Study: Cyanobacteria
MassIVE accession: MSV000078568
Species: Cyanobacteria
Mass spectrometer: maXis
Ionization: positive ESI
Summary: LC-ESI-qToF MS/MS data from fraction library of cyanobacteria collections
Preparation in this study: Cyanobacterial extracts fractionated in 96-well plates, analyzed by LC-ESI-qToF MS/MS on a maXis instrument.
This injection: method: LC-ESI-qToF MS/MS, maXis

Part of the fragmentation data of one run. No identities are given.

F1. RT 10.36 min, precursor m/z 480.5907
184.8893:999 228.2653:790 239.9885:790 374.2661:745 226.2492:731 294.8768:716 240.2630:701 478.2235:701 193.0139:686 242.2941:671 399.1659:656 221.1089:626 255.1745:626 465.3848:626 283.2913:611 441.3220:611 477.3448:596 256.2958:581 437.3341:581 413.2572:567 265.1348:551 352.0962:551 396.6609:537 238.9384:522 259.7506:522

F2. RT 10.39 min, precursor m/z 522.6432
520.5768:999 320.8629:894 456.3531:711 388.8507:679 322.8618:522 270.3141:503 456.8327:503 263.1425:457 226.9486:451 413.2649:424 520.3369:398 437.2370:379 489.3422:379 252.8801:366 321.7863:346 463.2622:346 481.3057:346 389.8500:339 490.0028:339 437.7423:333 454.2425:333 477.4363:333 129.9903:320 318.8735:320 388.2491:320 385.2495:313 414.2729:313 457.8370:313 507.1510:307 519.8370:307 311.2986:300 392.1080:300 448.8083:300 185.1114:294 356.6822:294 382.2864:294

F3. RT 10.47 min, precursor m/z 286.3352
284.2931:999 243.0378:285 220.9340:261 251.9197:261 265.2804:226 184.8918:209 266.2797:203 202.8645:163

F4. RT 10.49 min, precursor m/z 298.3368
184.8868:999 158.9608:477 185.8850:467 190.1157:449 178.9753:422 244.8466:422 159.9686:412 95.0985:403 107.9645:394 281.2442:394 197.1217:385 252.2480:348 232.9735:339

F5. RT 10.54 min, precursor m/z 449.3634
207.0978:999 208.1013:241 319.2248:110 447.2832:73 333.8390:71 334.2459:60 97.1005:58 155.0734:57 365.0942:51 190.9843:45 389.2795:44 209.1050:42 219.1748:42 310.8422:41 158.9612:40 446.2939:40 333.2455:39 347.2880:39 351.2508:39 247.2072:38 389.3156:38 447.1905:38 446.4399:37 447.1988:37 447.3423:37 242.9296:36 335.2550:36 282.8727:35 390.2991:35 404.9083:35 124.1000:34 402.8405:34 315.2332:33 332.2628:33 446.7819:33 226.9479:23

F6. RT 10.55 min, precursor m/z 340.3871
338.3401:999 186.8919:953 296.1838:890 144.1428:812 166.9635:734 321.3187:687 255.0665:593 247.8961:578 156.2006:562

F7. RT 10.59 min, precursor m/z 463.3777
263.1609:999 158.9636:736 226.9527:473 309.2025:259 337.2359:243 365.2661:226 127.1493:210 417.4184:210 397.3988:206 265.1674:198 331.1790:190 397.1211:190 461.2798:190 461.4738:182 123.0404:178 170.0872:178 363.3510:178 269.2078:174 461.3422:174 308.3212:170 398.8085:170 420.3511:166 264.1775:162 292.1936:162 389.2090:162 403.2243:162 153.1710:158 461.3924:158 228.9125:154 237.1882:154 181.0855:150 247.1041:150 393.2052:150 420.2450:146 460.2047:146 197.1866:142

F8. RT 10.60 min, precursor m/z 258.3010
233.0715:999 215.8991:945 256.2600:908 191.0284:890 146.0993:835 111.0807:763 256.2971:708 193.0196:672 239.1447:635

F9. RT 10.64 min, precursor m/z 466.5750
463.7788:999 464.2949:953 226.9539:673 223.0714:550 235.1283:550 265.9617:508 236.1330:504 464.3460:350 463.2910:346 263.1619:296 308.3002:296 463.3362:261 401.9345:258 275.1629:254 464.5183:234 463.4100:231 365.2717:227 320.2852:223 351.0479:223 168.0300:215 268.9565:211 264.1638:204 403.9360:200 362.9642:196 366.2704:192 127.1457:188 277.2907:188 333.9410:188 352.8064:188 400.7961:188 456.4170:188 419.3243:184 433.3730:184

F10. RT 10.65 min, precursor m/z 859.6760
441.2976:999 442.3003:322 320.8640:130 746.2766:83 794.5171:68 316.1609:67 226.9521:66 294.9796:65 441.9967:65 332.8326:62 796.7513:62 756.3577:61 329.2334:59 333.2649:59 512.7646:59 618.7215:59 228.9576:58 530.8029:58 718.8118:58 200.9436:57 374.8750:57 651.7646:57 252.8751:55 388.8558:55 473.2406:55 446.3832:54 289.9086:53 460.1833:53 724.8057:53 263.1652:51 439.3220:51 728.7803:51 856.7528:51 227.9559:50 417.1338:50 593.1889:50

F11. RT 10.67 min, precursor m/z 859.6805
441.2973:999 442.2986:355 443.3121:140 438.4997:84 226.9501:68 269.1492:64 334.9239:55 471.8998:54 158.9606:52 583.8711:50 494.8348:48 783.7722:48 184.8869:47 320.8591:47 578.8464:47 460.7260:46 610.8610:46 310.9970:45 475.3604:45 483.3299:44 400.8104:43 294.9388:42 309.9980:42 445.2993:42 855.4199:42 859.6918:42 652.9003:41 362.9285:40 432.3505:40 315.1504:39 321.8581:39 349.1936:39 592.7968:39 732.8439:39 122.0952:38 245.1030:38

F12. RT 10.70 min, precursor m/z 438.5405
371.1558:999 158.9664:749 166.8198:749 312.2935:720 353.2666:720 186.8922:691 199.1001:676 436.2118:617 321.1765:588 373.1741:573 252.8594:559 360.3389:559 419.2953:559 237.1394:544 346.7953:544 226.9506:529 177.0086:514 300.9712:514

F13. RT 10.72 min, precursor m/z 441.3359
438.5027:999 439.5063:685 226.9568:192 439.2666:134 438.2316:132 315.1574:110 371.1608:96 372.1761:81 306.8948:79 438.3016:75 308.8873:71 238.9011:63 439.7504:53 158.9612:52 365.8740:52 384.4645:51 259.0807:50 383.2168:49 294.1254:48 314.0928:48 239.9269:47 260.8975:47 171.0071:45 214.2469:45 277.2109:45 409.3374:45 195.0098:44 316.1560:44 439.3680:44 251.1656:43 394.8001:43

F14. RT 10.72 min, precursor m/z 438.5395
371.1624:999 406.7284:666 240.1489:607 135.1759:583 346.2613:535 273.0779:523 379.0013:523 218.1182:500 406.2027:500 299.9909:488 262.9100:464 368.3221:440 188.9845:428 322.8581:428 243.2957:416 303.8363:416 317.0590:416 374.1660:416 427.0363:416

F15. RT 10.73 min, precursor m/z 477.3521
441.2981:999 475.3130:801 457.3014:685 474.3348:685 133.0693:581 256.2885:569 244.9250:534 448.4118:534 158.9586:511 140.9588:476 184.8924:476 235.0870:476 362.8766:465 376.3674:453 291.2008:430 475.4074:430 366.3005:418 308.8803:407 270.9752:383 474.8025:372

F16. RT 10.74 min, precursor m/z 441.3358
439.5036:999 438.5008:872 226.9488:119 371.1588:109 438.2390:107 315.1496:88 372.1653:70 401.2768:66 158.9662:64 439.3264:59 438.3678:53 301.2194:46 439.7729:46 202.1075:45 275.1188:45 377.3527:45 270.9771:43 360.7076:43 142.9411:42 165.1401:42 214.2586:41 439.2395:41 439.4370:38 402.2894:37 415.2090:37 374.1578:37 439.3744:37 233.1868:36 316.1419:36 385.6987:36 306.2730:35 384.0199:35 424.9948:34

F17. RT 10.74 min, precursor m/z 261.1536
259.1137:999 259.2788:911 239.7697:677 259.1524:577 171.9792:489 258.2837:489 259.0359:489 122.9432:466 215.8901:466 219.0981:466 258.0950:466 235.8933:455

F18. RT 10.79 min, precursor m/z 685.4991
683.4288:999 226.9514:152 362.2215:113 200.9606:110 301.1817:108 511.3507:108 258.1624:104 641.4360:104 346.8137:101 607.8738:101 242.8399:99 271.0741:97 419.2258:94 514.2621:94 235.9517:90 243.9421:87 265.9626:87 477.1845:87 550.7516:87 677.3132:87 479.1124:85 245.0936:83 493.1273:83 615.3353:83 640.9522:83 650.4394:83 393.8363:81 683.5303:74 682.5566:67

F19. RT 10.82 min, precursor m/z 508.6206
441.2899:999 442.3117:895 284.2939:804 306.8851:791 337.1454:791 506.5699:778 464.5225:713 166.0929:701 200.1995:649 384.3985:623 418.3743:610 371.1695:597 242.2808:584 465.4237:584 505.8029:584 506.2999:584 253.1378:571 293.1366:571 369.8058:571 445.3535:571 155.0660:558 158.9613:558 467.8054:558 403.3204:532 506.3626:532 473.3055:519 490.0381:519 177.0931:506 200.9577:506 226.9507:506 439.1602:493 252.8592:467 465.2644:467 257.2613:454

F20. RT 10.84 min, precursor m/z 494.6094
226.9521:999 492.5464:343 158.9642:198 362.9274:144 492.3054:126 294.9410:118 455.3215:104 357.1471:102 471.7917:102 464.2778:95 270.3086:94 227.9648:81 456.3220:73 491.3014:73 453.7851:69 340.1814:66 268.9595:64 287.1296:63 492.6833:63 242.2782:62 380.8207:60 405.1927:60 451.3361:60 196.2012:59 227.0972:59 280.8746:59 363.0739:59 363.7871:59 268.2582:58 271.3201:58 273.0384:58 413.8192:58 450.3611:58 454.3272:58 173.0772:57 184.8921:57

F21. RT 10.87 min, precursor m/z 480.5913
478.3130:999 441.3008:899 477.3134:852 478.4850:205 342.8297:201 196.0619:194 442.2992:194 184.8895:188 362.9300:184 373.2160:181 414.9781:178 478.2151:174 213.1096:171 226.9567:171 404.9565:164 107.0054:161 238.2591:151 114.0962:148 478.1629:148 240.2570:144 246.9508:144 415.2904:144 453.3396:144 111.1163:141 406.3234:141 415.3431:141 439.3069:141 148.9395:138 157.0650:138 340.4019:138 346.0283:138 460.4395:138 342.8702:134 337.1641:131

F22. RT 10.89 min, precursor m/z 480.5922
477.3037:999 256.2986:864 189.0117:846 441.2902:672 478.3082:624 380.4514:528 478.7933:471 357.0877:432 319.2339:403 315.1515:394 177.1299:384 199.1024:384 243.2830:384 373.2154:384 242.2783:375 321.3076:375 263.1195:365 438.7165:365 439.3378:356 263.1550:346 415.2856:346 178.1140:336 215.0865:336 311.9410:336 394.4359:336 442.3040:336 443.3268:336 443.3118:250

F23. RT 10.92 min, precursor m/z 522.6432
320.8626:999 455.3127:813 520.5776:703 388.8499:573 184.8868:482 270.3218:387 441.2952:379 456.3098:379 456.8338:379 270.2693:320 478.3174:320 226.9518:284 457.3145:264 321.8592:233 519.8166:221 227.9552:217 304.1514:217 251.1965:213 510.5796:209 180.0820:201 252.8774:201 393.3374:201 485.2990:193 108.0762:190 260.1415:190 426.3487:190 478.5184:190 496.3377:190 268.3045:186 343.0534:186 383.9175:186 520.3621:186 252.2607:182 393.1914:182 520.4032:182

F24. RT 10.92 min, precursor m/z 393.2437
158.9647:999 391.1892:693 288.7567:673 184.8831:581 149.0222:550 227.9522:469 350.9685:459 261.0410:408 284.8033:408 390.1350:357 226.9508:347 370.8144:316 352.8138:255

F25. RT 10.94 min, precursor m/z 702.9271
430.9127:999 226.9500:652 362.9262:233 498.8979:175 566.8902:165 701.3879:124 294.9365:100 158.9619:82 431.9056:74 227.9588:68 499.9006:68 634.8808:61 401.9329:49 699.5095:49 475.3061:45 567.8837:45 347.0012:45 420.8827:39 210.0835:39 404.3584:37 397.1909:36 700.1179:36 432.9095:34 632.7128:33 147.0770:32 252.8704:32 417.2242:32 475.2714:32 508.8941:32 135.0113:32 700.5187:32 47.9594:31 281.1472:31 309.9680:31 207.0970:30 698.9967:30

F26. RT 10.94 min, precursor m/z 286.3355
107.9644:999 245.0146:999 284.2894:999 284.3235:914 184.8806:893 205.1284:765 284.1552:744

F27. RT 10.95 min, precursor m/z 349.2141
347.2522:999 219.1740:684 238.8514:526 280.8903:513 347.1606:500 258.9966:487

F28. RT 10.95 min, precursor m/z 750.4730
709.3726:999 711.3735:560 710.3835:526 158.9716:207 746.8431:173 226.9505:149 285.1491:147 747.8572:143 747.5471:136 712.3806:130 576.8779:117 694.3583:117 358.9321:107 171.9761:102 245.0520:100 316.0594:98 480.5663:98 410.7628:96 748.3939:96 575.4209:94 566.8881:92 362.9251:89 430.2116:89 633.8346:89 319.1594:87 430.8848:87 579.5291:87 134.9997:85 310.1924:85 480.8805:85 524.8293:85 624.4996:85 694.3163:85 309.9646:83 450.1315:81 472.9054:81

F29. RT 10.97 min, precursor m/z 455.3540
453.3016:999 320.8687:763 453.2552:614 252.8751:425 388.8524:412 184.8844:405 369.6977:405 275.1039:385 258.1552:358 384.2297:351 387.1689:351 208.9487:344 254.9770:344 318.9998:344 385.2369:344 452.8004:344 173.0820:331 175.0160:331 284.8202:331 329.1674:324 239.0302:317 254.8753:317 453.4062:317 187.0330:304 318.8825:304 453.2920:304 371.2223:297 352.3533:290 236.9332:284 354.1562:284 452.3135:284 453.2003:284 172.9721:277 410.3560:277 414.9649:277 261.0186:270

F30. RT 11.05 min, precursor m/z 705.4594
226.9494:999 565.2411:818 430.9112:698 158.9621:546 362.9255:407 418.2221:397 417.2238:354 432.9241:308 567.8934:294 163.9474:234 566.2375:234 281.1440:202 703.4420:202 158.1263:195 151.1085:191 634.8889:184 227.0276:181 441.3208:170 498.8996:170 669.4864:166 537.2535:159 160.9643:156 419.2289:156 441.2860:156 570.8282:152 703.4059:152 522.1066:149 670.3775:149 265.9546:145 388.8505:145 399.1450:145 551.3185:145 568.2255:145 608.3845:145 80.9007:142 363.9494:142

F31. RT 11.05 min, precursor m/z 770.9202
226.9507:999 362.9249:576 566.8876:519 158.9626:447 430.9108:229 263.1248:180 767.6586:170 498.9008:163 252.8742:153 705.3890:141 184.8970:139 345.1539:129 766.6366:123 129.9877:118 265.2443:118 328.2399:114 471.2841:106 538.4859:106 739.4772:98 238.1569:96 634.8858:94 237.1476:92 528.4330:92 247.0907:90 474.0879:88 702.8601:88 251.9983:86 339.2890:86 195.0005:84 209.1040:84 236.1481:84 269.1742:84 456.8364:84 294.9341:82 567.8982:82 706.4094:82

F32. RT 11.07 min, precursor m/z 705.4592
226.9516:999 430.9097:868 417.2230:515 362.9274:475 565.2394:475 158.9630:415 498.9009:315 567.2525:303 566.8876:300 294.9334:278 669.9651:247 277.0665:225 66.9400:194 418.2249:181 129.9899:178 425.0755:169 320.8573:166 419.2444:162 489.8954:162 495.2587:162 197.9747:159 271.0811:159 277.1438:156 216.9241:150 497.0042:150 132.9886:144 469.9222:144 371.0455:141 259.0607:134 273.1395:134 702.4950:134 345.1723:131 432.9045:131 496.2614:131 565.3966:131 639.3874:131

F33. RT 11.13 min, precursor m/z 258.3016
256.2993:999 126.9068:732 236.7374:718 214.1243:633 129.1383:591 189.0089:577 243.0533:535 144.8842:521

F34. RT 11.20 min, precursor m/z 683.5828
585.4446:999 226.9497:913 664.4495:542 385.2718:457 325.3150:435 430.9057:428 483.3740:421 70.9100:392 122.0903:378 198.0168:371 500.3821:364 345.2427:357 413.3162:357 680.3804:350 352.8164:328 488.7906:328 310.8168:321 243.1430:314 331.1747:314 576.6154:314 151.0703:307 419.3016:307 433.2555:307 346.2345:300 586.4566:300 681.9542:300 405.2396:293 627.4578:293 647.5875:293 333.1680:285 379.8843:285 599.4952:285 80.8756:278 159.9711:278 173.1526:278 200.1031:278

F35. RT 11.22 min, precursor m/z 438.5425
371.1662:999 357.1479:729 270.3166:715 187.1666:648 321.8718:621 324.3328:580 378.0098:567 341.8569:554 418.7768:554 436.3063:554 265.1054:513 360.3218:500 162.9071:486 322.8542:486 253.8788:473 242.2817:419 243.2896:365

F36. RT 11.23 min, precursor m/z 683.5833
226.9493:999 499.3740:806 586.4458:689 378.9003:544 287.1609:537 569.4597:524 151.0720:517 585.4599:482 483.3804:448 567.4677:448 237.1470:427 466.2778:420 567.4250:413 264.1277:406 256.9641:393 230.9370:386 380.9252:365 541.3799:344 455.3921:338 583.4614:338 158.9601:331 158.9836:331 557.4567:331 595.8616:331 315.1442:324 118.0432:310 185.1301:310 174.1232:296 230.0547:296 296.2691:296 311.2994:296 598.4636:296 619.5523:296 263.1196:289 543.3917:289 520.7623:282

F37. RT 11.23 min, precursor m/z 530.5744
226.9503:999 528.2739:211 166.0927:172 498.9460:166 158.9659:157 221.0228:154 332.1063:136 430.9105:136 155.1401:128 414.7626:128 528.6124:128 163.1104:125 290.1046:125 327.9413:125 89.0646:116 469.8041:116 452.4070:113 491.4173:110 497.8042:110 523.3679:110 325.0591:107 527.3900:107 174.9436:104 455.3122:92 527.2706:77

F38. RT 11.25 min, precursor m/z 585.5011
529.3862:999 583.4286:691 530.3977:489 528.3771:349 582.9088:349 226.9463:271 511.3793:255 542.4357:255 517.2173:214 545.5439:210 556.3488:206 582.3515:201 179.1009:197 333.1659:197 486.3555:193 545.2836:193 507.4377:189 158.9630:185 243.9387:185 276.1747:185 255.2318:181 501.4034:181 544.5403:181 310.9088:177 500.9178:177 373.2196:173 551.8234:173 107.9669:169 227.8836:169 531.3923:169 582.4027:169 583.2850:169 193.1522:165 283.2644:165 334.1712:165 391.2964:165

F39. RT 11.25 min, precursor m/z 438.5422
301.1769:999 322.3326:721 268.8518:658 375.2833:645 310.3862:607 305.1282:569 338.3741:556 158.9687:544 211.2020:531 436.5104:531 343.6701:481 209.0355:468 371.0006:455 242.2806:430

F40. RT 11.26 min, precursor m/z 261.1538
190.9843:999 97.0730:843 249.9527:828 202.0311:796 242.1608:765 253.0173:656 123.0932:625 221.9145:593 205.1148:577 259.0775:577 259.1091:562 259.1896:546
